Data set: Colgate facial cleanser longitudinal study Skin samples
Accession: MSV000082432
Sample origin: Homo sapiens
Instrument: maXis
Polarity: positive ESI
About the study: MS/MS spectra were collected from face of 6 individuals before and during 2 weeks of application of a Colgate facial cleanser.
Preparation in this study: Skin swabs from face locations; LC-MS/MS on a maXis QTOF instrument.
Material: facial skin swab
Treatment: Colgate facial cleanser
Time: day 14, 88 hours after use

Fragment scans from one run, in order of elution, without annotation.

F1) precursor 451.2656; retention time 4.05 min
451.2610/100
335.1889/90
449.2524/59
251.1265/27
377.1841/24
172.1012/22
434.2428/20
141.0897/17
249.1457/17
370.2474/16
393.2319/15
309.1795/14
167.0642/14
184.0831/14
199.1390/14
416.2480/14
434.1330/13
148.1135/13
225.1046/13
251.9904/13
349.1892/13
336.2076/12
313.1704/12
448.2732/12
241.1257/11
337.1815/11
336.1736/11
367.2430/11

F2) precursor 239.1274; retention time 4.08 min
163.0748/100
91.0566/28
192.1863/25
105.0285/23
95.0797/22
97.0992/22
165.0590/19
181.1204/19
221.2096/18
156.0764/13

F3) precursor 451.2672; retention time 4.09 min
335.1743/100
449.2441/83
195.1028/45
377.1901/45
251.1265/39
293.1298/28
449.2114/28
265.1343/27
99.9840/27
127.0838/23
231.1318/21
260.0685/20
351.2050/20
406.2826/19
307.0968/19
193.1210/19
296.9979/19
309.1471/19
133.0854/18
223.1054/18
449.2902/18
243.1160/17
375.1895/17
187.1551/17
310.1752/16
213.0019/16
291.1578/16
191.1427/15

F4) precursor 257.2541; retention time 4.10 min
257.2566/100
212.2041/41
163.0802/23
219.0456/12
239.1255/12
255.2305/11
111.0746/10
212.1578/10
116.0771/8
185.1111/8
197.1105/7
153.1216/7
216.2181/5

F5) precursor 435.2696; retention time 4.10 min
435.2710/100
433.2585/14
347.2215/6
177.1291/6
219.0683/5
193.0813/5
212.1075/5
209.0835/5
298.2091/5
101.0591/4
295.1982/4
160.1109/4
291.1006/4
228.0857/4
389.1589/4
175.0887/4
251.1272/4
337.2495/4
181.1223/3
335.1981/3
252.1686/3
433.3065/3
139.0435/3
261.1111/3
338.1423/3
223.1263/3
399.2237/2
337.7225/2

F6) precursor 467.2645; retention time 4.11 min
465.2818/100
251.1198/96
97.0300/84
121.0401/81
90.0583/72
465.2115/71
194.0321/58
290.1924/57
333.2111/53
322.1285/53
311.1943/52
189.0741/48
317.1100/44
395.2737/43
252.0422/41
377.2412/41
184.0739/40
267.1126/40
258.1349/39
297.1410/38
433.2646/38
245.1403/37
319.1138/37
261.1436/36
181.1242/34
143.1016/33
337.0939/33
158.1061/33

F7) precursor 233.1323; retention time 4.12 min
233.1289/100
117.0701/27
163.0677/15
178.0720/12
105.0686/10
205.1059/10
216.1609/9
191.0820/9
192.0931/9
218.1163/9

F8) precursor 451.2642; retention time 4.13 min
451.2696/100
251.1237/23
449.2291/20
309.1652/18
291.1537/13
350.1870/11
247.0311/9
433.2648/9
393.2257/8
230.0907/8
179.1009/8
355.1829/8
433.1815/8
292.1548/7
235.1121/7
235.1326/7
267.1615/7
379.7201/6
333.1816/6
414.1520/6
137.0629/6
393.2605/6
266.1408/6
293.1754/6
311.1910/6
252.1152/6
191.1091/6
280.1606/5

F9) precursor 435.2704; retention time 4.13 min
227.0830/100
417.2525/98
257.1156/91
433.2296/91
261.0949/89
433.2591/89
419.2469/83
249.1114/78
267.1054/75
433.2991/71
312.2290/69
407.2350/64
230.1535/63
393.3260/63
234.2269/62
168.0733/61
175.0900/61
181.1198/58
306.1385/58
211.0766/57
335.1629/57
167.0560/56
155.0650/54
397.2346/52
416.1670/52
251.1128/48
175.0644/46
377.1768/46

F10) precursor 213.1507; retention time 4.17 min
195.1380/100
213.1478/35
95.0829/30
93.0700/21
159.1155/21
207.0500/17
105.0713/17
165.1324/15
149.1252/14
95.0489/13
139.1078/11
196.1010/11
133.0923/10
135.1148/9
177.1259/9
196.1405/8
200.9695/6

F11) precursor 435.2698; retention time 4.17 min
435.2686/100
433.2560/20
145.1036/11
291.2034/11
386.1314/10
235.0827/9
211.0946/7
197.0778/7
336.1790/6
417.2593/6
209.1156/6
326.1145/6
215.1320/6
351.1818/6
433.2085/6
101.0587/6
378.1566/6
179.1044/6
325.2221/6
248.1685/6
388.1308/6
107.0923/5
181.0499/5
191.0243/5
165.0867/5
377.1881/5
347.2280/5
219.0658/5

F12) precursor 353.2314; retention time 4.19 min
353.2281/100
351.2095/13
124.0677/3
337.2318/3
299.1761/3
196.0998/3
183.0986/3
337.1557/3
252.1454/3
271.0603/2
276.2000/2
279.1453/2
295.2459/2
292.2278/2
141.1195/2
335.1884/2
233.0620/2
336.2183/2
149.1490/2
193.1293/2
261.2233/2
317.1750/2
157.0935/2
227.0885/2
159.0806/1
293.1560/1
327.1461/1

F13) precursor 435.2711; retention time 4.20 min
435.2704/100
226.0787/11
417.2636/9
253.0387/8
433.2498/8
177.1015/7
191.1088/7
433.2168/6
419.2781/6
379.1226/6
234.1174/6
335.1718/6
138.0625/6
211.1071/5
259.0967/5
357.1771/5
389.1882/5
405.0978/5
225.1129/5
251.9332/5
167.0665/5
291.1931/5
292.1938/5
267.0856/5
233.0805/4
301.1930/4
96.0505/4
208.0139/4

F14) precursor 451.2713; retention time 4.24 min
451.2723/100
449.2509/84
98.1062/15
185.1136/15
195.1100/15
174.0651/14
307.1986/13
99.0802/13
209.1180/13
252.1373/12
377.1885/12
223.0927/12
328.1661/11
235.0931/11
311.1458/10
167.1086/10
434.2537/10
348.1894/10
393.2236/10
433.2622/9
449.1533/9
278.1805/9
389.1194/9
207.1367/9
306.1706/9
229.1424/8
245.1592/8
311.1881/8

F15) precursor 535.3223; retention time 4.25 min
535.3239/100
533.2980/24
143.1055/16
389.2338/16
178.0562/15
365.2192/14
440.1419/13
249.1079/12
333.2069/12
295.1161/12
516.3154/12
259.2255/11
478.2963/11
519.2792/11
187.1415/11
419.2496/11
163.0703/11
477.2494/10
355.2112/10
173.0955/9
293.1686/9
237.1507/9
296.8722/9
331.1906/9
165.0970/9
169.0565/9
294.1446/9
416.2936/9

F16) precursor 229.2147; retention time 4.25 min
229.2183/100
187.1207/18
213.1452/17
169.1178/14
182.1396/14
97.0140/8
121.1006/5

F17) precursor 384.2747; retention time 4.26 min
154.1227/100
382.2262/99
277.0880/97
249.0999/91
227.1223/87
347.2228/80
351.1203/71
366.1558/67
368.1589/67
259.7968/65
97.0588/60
262.0586/56
306.1856/53
175.1111/52
364.1237/52
299.1945/45
127.0736/44
365.1580/44
365.1859/43
116.0694/32
307.0861/32
342.2181/31
95.0812/29
299.2296/23
314.1039/16
366.2969/16
367.2290/16

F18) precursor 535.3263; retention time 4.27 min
533.2993/100
477.2955/42
237.0897/39
435.2150/35
274.0578/29
282.0840/29
517.3476/28
495.1662/27
179.1101/27
309.1675/27
239.1256/26
93.0686/26
532.3200/26
247.1243/25
409.2064/25
420.2594/25
365.2030/25
151.0720/24
231.1474/24
291.1246/24
391.2532/24
307.1040/23
518.3151/22
227.0482/22
393.2174/22
369.0522/21
183.0628/21
517.2935/21

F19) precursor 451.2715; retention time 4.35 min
451.2731/100
449.2543/51
309.1655/33
449.2903/32
154.0084/20
191.1085/20
245.1352/19
333.1726/18
265.1077/17
251.1289/16
371.2132/16
183.0352/16
250.2108/16
225.1074/15
99.0417/15
192.0970/14
306.1812/14
414.2249/13
448.2361/13
207.1098/13
227.1318/13
307.2015/13
249.1297/12
184.1056/12
415.2338/12
284.3205/11
341.2267/11
363.2819/11

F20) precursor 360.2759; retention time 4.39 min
360.2757/100
85.0300/37
157.0855/16
207.0603/16
165.1303/14
173.1291/14
329.1187/14
188.0972/12
340.2064/12
287.1991/11
95.0836/11
206.0648/10
303.2308/10
309.2151/10
175.0855/9
205.1684/9
209.1148/9
233.1533/9
283.1857/9
345.1707/9
86.0322/9
181.1568/8
327.1805/8
343.2227/8
235.1739/6
273.1780/6

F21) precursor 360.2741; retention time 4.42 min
360.2737/100
163.0760/16
197.1279/15
195.0706/13
100.0352/11
293.0859/9
137.0605/9
319.1474/9
309.1243/8
137.0966/8
303.1331/8
264.1343/7
284.1974/7
234.1030/7
227.9616/6
174.1050/6
310.2082/5
358.1453/5
167.0687/5
358.1867/5
99.0414/4
325.1976/4
83.0464/4
335.1494/3
147.9447/3

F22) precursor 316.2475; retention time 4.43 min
316.2445/100
172.1117/23
299.1637/22
96.0878/22
149.0556/17
111.0709/13
148.1261/13
277.2134/12
314.2599/12
175.0984/12
150.0625/12
289.1003/11
192.1398/11
300.1030/11
233.0574/10
184.0572/10
217.1275/9
179.1047/9
212.2063/8
281.2139/8
238.0329/8
271.1446/8
132.0318/6
285.0573/5
257.2003/3

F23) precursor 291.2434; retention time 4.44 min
291.2444/100
107.0842/29
203.1316/27
231.2144/23
248.2346/21
121.0992/20
138.1358/19
205.1926/18
216.1097/16
274.2359/15
149.1336/15
193.1205/14
203.1796/14
257.1801/13
87.0553/12
109.0618/12
227.1451/11
260.1507/10
179.0604/9
155.1137/5

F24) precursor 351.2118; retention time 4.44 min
328.1615/100
223.1300/81
230.0745/78
335.2237/73
311.1833/71
325.1264/70
333.1453/66
165.1214/65
123.0760/63
291.1954/60
319.1859/60
165.0962/59
251.1131/59
349.1946/52
349.2645/45
349.1627/44
201.1547/40
207.1401/38
286.1380/26
307.1313/22

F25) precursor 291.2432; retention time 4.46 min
291.2468/100
175.1500/21
109.0989/19
255.1589/16
98.0942/15
231.2060/15
245.1268/13
274.1799/13
229.0780/12
180.1459/12
275.1991/11
141.0977/11
248.2338/11
272.2226/10
165.0877/9
162.1312/8
227.1266/8
170.9729/8
165.0213/7
227.1562/7
223.1773/7
237.1856/7
138.1225/7
209.1196/6
217.1901/5

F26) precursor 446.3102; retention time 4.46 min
156.0768/100
342.2161/8
307.1543/8
109.0649/8
179.0710/8
409.2349/7
214.1214/7
194.9585/7
243.2426/7
427.2661/7
431.2669/5
246.1250/5
132.0995/5
113.0885/5
173.1283/5
426.1859/5
383.0118/5
149.0869/4
365.2278/4
257.1752/4
352.1946/4
382.1999/4
384.2887/4
399.1994/3
407.2586/3
350.0921/3
355.0188/3
361.1600/3

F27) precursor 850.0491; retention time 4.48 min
808.0005/100
850.0491/58
675.9918/13
808.9979/13
807.9404/10
451.9638/7
240.0872/7
563.9772/7
369.1306/5
318.1693/5
449.9646/4
523.1361/4
161.0511/4
655.9324/4
315.9501/4
184.0677/4
480.0470/4
613.2083/4
339.1256/4
729.2198/4
359.9492/4
847.4332/4
219.0711/4
161.0854/4
485.1956/4
828.4676/4
165.9420/4
267.0068/4

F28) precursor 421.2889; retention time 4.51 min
421.2903/100
419.2389/24
192.0773/8
169.0845/8
152.0376/7
163.0714/7
180.1006/7
265.1819/7
333.2089/7
345.2448/7
235.1338/7
419.3031/6
313.1942/6
419.1947/6
105.0647/6
189.0903/6
256.1582/6
379.1470/6
197.1186/5
260.1329/5
402.2625/5
403.2560/5
273.1860/5
209.1221/5
177.1035/5
191.1034/4
309.1646/4
301.1453/4

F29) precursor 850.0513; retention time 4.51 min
807.9996/100
850.0485/41
675.9905/21
808.9868/20
431.9490/14
810.0222/12
563.9708/10
519.3065/10
676.9968/9
179.0293/9
655.9827/9
334.2155/8
515.2289/8
349.1459/8
471.3510/7
635.9741/7
177.0866/7
289.0982/7
205.0980/6
288.0009/6
848.5465/6
207.0596/6
252.1347/6
271.0940/6
125.0603/6
465.2452/6
351.1183/5
319.9294/5

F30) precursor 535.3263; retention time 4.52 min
535.3185/100
533.3058/62
419.2395/28
393.2231/22
318.1566/21
517.3312/21
293.2100/20
189.1063/20
387.2319/19
103.0730/16
434.2306/15
436.2470/15
116.0611/15
183.1239/15
351.2183/14
274.1526/14
433.2724/14
460.2860/14
518.3043/14
320.2764/13
277.1815/13
459.2602/13
533.2263/13
533.2602/13
311.1846/13
329.1990/11
333.1986/11
110.1069/11

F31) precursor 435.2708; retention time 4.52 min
435.2675/100
433.2502/31
201.1117/18
165.0764/10
378.1677/10
224.0953/10
179.0607/9
249.1694/9
290.0081/9
380.2701/9
295.1897/7
180.0886/7
249.0880/7
175.0725/7
223.1252/7
237.1427/7
243.1311/7
265.1369/7
405.2516/7
181.9285/6
415.2167/6
348.1805/6
184.0698/6
234.1028/5
433.1779/5
345.2187/5
359.2104/5
406.2263/5

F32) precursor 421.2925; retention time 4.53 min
421.2927/100
419.2720/30
403.2760/9
235.1317/9
383.2337/8
193.1341/8
229.1311/8
109.0612/7
107.0855/7
203.1316/7
363.2219/7
221.0324/6
362.2455/6
275.2020/6
151.1073/6
233.0919/6
331.1731/5
291.1202/5
303.1856/5
404.1993/5
266.1689/5
305.2131/4
353.1583/4
247.1380/4
388.1384/4
392.1756/4
370.1609/4
407.2433/3

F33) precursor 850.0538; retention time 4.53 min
808.0010/100
850.0434/42
808.9913/18
319.9384/15
227.9284/10
248.9168/9
267.0094/9
221.1139/9
268.9867/8
675.9885/8
186.0277/8
317.9308/8
226.2223/7
193.0865/6
209.0845/6
807.6625/6
243.1709/6
181.1183/6
543.9556/6
331.1750/6
557.2110/6
563.9603/6
731.3845/6
539.2838/6
247.9149/5
445.2735/5
274.1081/5
345.2733/5

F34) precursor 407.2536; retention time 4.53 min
407.2505/100
333.1971/14
287.2047/13
197.1269/11
157.0661/11
329.2001/10
379.8542/10
405.2194/10
143.1018/9
150.0667/9
273.9933/9
249.1845/8
323.2201/8
193.0658/8
318.1285/8
318.2011/8
205.0649/8
141.1230/7
325.1887/7
398.8539/6
251.1358/5
293.1945/5
233.1869/5
357.2313/5
405.2584/5
209.0825/4
383.0452/4
147.1178/3

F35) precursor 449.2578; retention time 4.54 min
449.2595/100
175.1151/14
447.2711/10
447.2241/9
139.0526/8
429.2654/7
391.1597/7
375.2109/6
431.2633/6
191.1015/6
229.1305/6
215.0764/6
254.1112/6
307.1929/6
383.1591/5
430.2570/5
311.2246/5
349.2118/5
121.0396/5
350.1825/5
384.2585/4
109.0385/4
292.1171/4
405.1595/4
413.2339/4
313.1877/4
207.0972/4
245.1277/4

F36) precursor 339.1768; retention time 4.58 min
339.1809/100
337.1081/39
107.0848/11
254.0053/11
182.1292/10
319.2262/10
99.0412/9
337.2722/9
255.0205/8
247.1541/8
207.1048/7
337.2112/7
153.0893/6
337.2525/6
323.2221/6
302.1696/4
322.0245/4
161.0508/3
323.1831/3

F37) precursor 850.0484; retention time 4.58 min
808.0022/100
809.0152/30
850.0441/19
675.9644/10
175.9903/8
237.9489/6
635.9940/6
563.9554/6
583.9720/6
248.9241/6
655.9715/6
161.0273/6
564.0128/6
696.0017/6
292.0810/5
236.9582/5
293.1862/5
411.9460/5
137.0569/4
207.0679/4
127.0464/4
574.0154/4
425.3423/4
266.2572/4
319.9377/4
361.9566/4
848.4578/4
315.0805/4

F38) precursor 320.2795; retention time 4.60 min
320.2829/100
302.2718/27
211.1163/21
165.0928/16
245.0937/14
314.2105/11
301.2372/11
233.0896/8
303.2691/6
202.7883/5
278.1983/5

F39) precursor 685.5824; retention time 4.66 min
240.2314/100
343.2968/82
685.5761/71
206.0500/22
305.0786/20
99.0455/18
261.1527/18
344.3006/18
185.0958/17
406.0168/17
400.7442/16
674.3020/16
137.0579/15
291.1596/15
383.1910/15
440.2798/15
133.0975/15
682.2993/15
281.1945/15
181.0826/14
246.9232/14
683.3907/14
355.1203/14
193.1010/14
648.3188/14
169.0863/13
329.1824/13
352.1492/13

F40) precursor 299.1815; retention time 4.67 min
299.1797/100
257.2425/32
282.0967/31
297.2418/27
273.1978/22
241.0772/20
297.1751/17
96.0897/16
197.1076/15
264.2120/15
251.2010/14
279.1624/11
281.2542/10
154.1329/10

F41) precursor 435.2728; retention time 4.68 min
435.2692/100
433.2612/11
433.2168/7
417.2682/6
313.1728/6
415.2633/6
381.1875/5
101.0600/5
278.9639/5
121.0378/4
157.1012/4
301.1766/4
399.2595/4
183.1019/4
393.2969/4
105.0692/3
365.2786/3
335.1993/3
336.2416/3
111.0772/3
263.1433/3
336.1900/3
387.1294/3
299.1720/3
307.1969/3
347.1901/3
372.2666/3
292.1582/3

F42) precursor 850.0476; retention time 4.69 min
808.0045/100
850.0592/27
675.9749/12
808.9962/12
191.0828/8
194.1012/8
656.9736/8
563.9719/8
319.9384/7
313.2098/7
161.0924/7
471.9660/6
327.9826/6
445.3069/6
438.2431/6
337.9514/6
266.0041/5
359.9397/5
533.3326/5
541.6923/5
848.4548/5
139.0793/5
539.2891/5
163.0694/5
212.9188/5
240.2285/5
463.2593/5
655.9641/5

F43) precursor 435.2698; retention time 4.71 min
435.2720/100
433.2478/13
419.2417/12
245.1212/11
195.0941/11
298.2363/10
427.7346/9
289.1773/9
140.0199/9
159.0815/8
433.2800/8
188.1000/7
317.2123/7
91.0360/7
161.1346/7
166.0562/6
337.1913/6
319.1901/6
307.2123/6
235.1689/6
167.1087/6
251.1352/6
394.2061/6
307.1354/5
233.1112/5
351.1378/5
377.2153/5
293.1716/5

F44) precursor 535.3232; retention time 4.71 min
535.3188/100
533.3001/45
419.2340/30
334.1966/21
477.2917/18
532.3334/18
335.1755/16
170.0932/14
519.3177/14
151.1098/13
323.1538/12
533.4125/12
517.0245/12
323.1214/11
184.0731/11
276.1236/11
295.1479/11
317.1718/10
99.0803/10
378.2233/10
189.0264/10
275.1255/10
294.0887/9
445.2625/9
177.0529/9
377.2567/9
401.2141/9
418.2351/9

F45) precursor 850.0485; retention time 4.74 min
808.0067/100
850.0482/40
808.9908/16
675.9825/11
299.9279/8
543.9554/8
200.9926/7
379.2526/6
337.9354/6
245.9317/6
655.9684/5
125.0929/5
329.9838/5
354.2102/5
482.9986/5
406.1097/5
583.9980/5
258.0535/5
282.1175/5
335.2215/5
428.1212/5
453.3148/5
244.1822/4
462.0200/4
515.9487/4
175.9852/4
497.2759/4
409.9444/4

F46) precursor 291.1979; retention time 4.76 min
273.1831/100
291.1973/42
93.0695/12
151.1082/11
227.1791/9
245.1911/8
191.1753/7
288.2011/7
249.1882/7
274.1954/7
217.0556/7
255.1544/7
228.1063/7
148.1939/3

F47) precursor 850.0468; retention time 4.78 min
808.0030/100
850.0559/29
809.0071/17
676.0024/14
563.9775/10
431.9491/9
564.0046/8
675.9630/8
583.9688/7
543.9547/7
810.0057/7
655.9581/6
391.9416/6
245.9452/6
429.9559/6
467.2517/5
303.0765/5
471.9738/5
151.1169/5
247.9311/5
186.1134/5
290.2723/5
482.2999/5
367.1218/5
320.9234/4
328.9788/4
313.1134/4
449.9644/4

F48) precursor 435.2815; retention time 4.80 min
435.2806/100
433.2865/17
433.2454/16
293.1692/12
253.1398/11
332.2103/11
198.0924/10
139.0513/10
393.1543/10
415.2150/10
419.0015/10
315.1327/10
253.1842/9
350.1137/9
93.0451/9
239.1177/9
312.2379/9
399.2762/9
277.2162/8
341.1862/8
156.1042/8
370.1895/8
113.0618/8
319.1932/8
393.2509/8
417.2424/8
399.2091/7
433.2120/7

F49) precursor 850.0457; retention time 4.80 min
808.0019/100
850.0407/30
809.0067/15
675.9762/12
563.9624/8
451.9543/6
409.9370/5
339.2380/5
564.9607/5
337.9536/5
847.5273/5
248.9190/4
327.1760/4
664.4134/4
315.1266/4
370.9848/4
655.9733/4
245.9451/4
333.1487/4
471.9614/4
230.9241/4
379.2090/4
500.9827/4
175.9932/4
173.1391/3
339.9293/3
228.9234/3
251.0923/3

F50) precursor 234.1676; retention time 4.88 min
203.1289/100
218.1462/68
217.1395/28
204.9942/24
189.1084/19
218.9778/5

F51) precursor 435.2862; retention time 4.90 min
435.2800/100
433.1475/27
118.0850/26
433.2567/25
433.2190/24
404.1086/18
403.1037/17
95.0900/16
175.0730/15
353.1017/15
191.1471/14
374.1722/13
314.0715/13
357.0623/13
210.1275/12
363.1797/12
359.0882/12
140.1084/11
191.1012/11
123.9926/11
237.1180/11
246.0564/11
229.0357/10
346.0705/10
159.1152/10
249.1517/10
339.0348/10
311.0575/9
